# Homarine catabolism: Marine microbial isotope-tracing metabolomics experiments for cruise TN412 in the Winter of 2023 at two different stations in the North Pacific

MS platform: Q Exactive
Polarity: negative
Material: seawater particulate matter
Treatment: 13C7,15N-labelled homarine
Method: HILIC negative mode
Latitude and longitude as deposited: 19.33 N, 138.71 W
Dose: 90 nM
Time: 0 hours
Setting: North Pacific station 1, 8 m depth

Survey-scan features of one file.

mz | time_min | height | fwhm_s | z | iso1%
200.094 | 11.92 | 5.9e4 | 9 | - | -
114.019 | 11.92 | 5.3e4 | 19 | - | -
214.080 | 11.94 | 1.3e5 | 25 | - | -
249.977 | 11.95 | 2.9e5 | 103 | - | -
185.041 | 11.97 | 4.4e4 | 7 | - | -
68.013 | 11.98 | 3.7e5 | 4 | - | -
105.045 | 11.98 | 3.7e5 | 4 | - | -
82.040 | 11.98 | 3.3e5 | 4 | - | -
130.040 | 11.98 | 3.2e5 | 4 | - | -
82.029 | 11.98 | 3.1e5 | 4 | - | -
163.062 | 11.98 | 2.8e5 | 4 | - | -
123.055 | 11.98 | 2.1e5 | 4 | - | -
159.067 | 11.98 | 2.1e5 | 4 | - | -
186.078 | 11.98 | 1.7e5 | 10 | - | -
121.040 | 11.98 | 1.5e5 | 5 | - | -
107.024 | 11.98 | 1.4e5 | 6 | - | -
94.029 | 11.98 | 8.9e4 | 9 | - | -
127.050 | 11.98 | 8.3e4 | 11 | - | -
289.042 | 11.98 | 6.6e4 | 12 | - | -
168.015 | 11.98 | 4.9e4 | 12 | - | -
145.061 | 12.00 | 3.5e5 | 12 | - | -
115.075 | 12.03 | 1.3e5 | 16 | - | -
347.032 | 12.03 | 5.0e4 | 10 | - | -
121.051 | 12.09 | 4.0e5 | 6 | - | -
90.970 | 12.09 | 3.9e5 | 45 | - | -
78.918 | 12.09 | 2.5e5 | 4 | - | -
145.051 | 12.09 | 1.8e5 | 5 | - | -
133.051 | 12.09 | 1.3e5 | 4 | - | -
61.002 | 12.14 | 1.3e5 | 10 | - | -
132.056 | 12.18 | 2.2e5 | 14 | - | -
116.927 | 12.18 | 2.0e5 | 53 | - | -
121.028 | 12.20 | 4.3e5 | 9 | 1 | 10
76.990 | 12.20 | 3.5e5 | 62 | - | -
90.009 | 12.20 | 1.1e5 | 11 | - | -
157.051 | 12.20 | 8.8e4 | 13 | - | -
341.109 | 12.20 | 6.0e4 | 16 | - | -
172.976 | 12.26 | 1.4e5 | 79 | - | -
161.045 | 12.26 | 6.0e4 | 14 | - | -
144.056 | 12.26 | 5.7e4 | 12 | - | -
253.925 | 12.26 | 4.7e4 | 12 | - | -
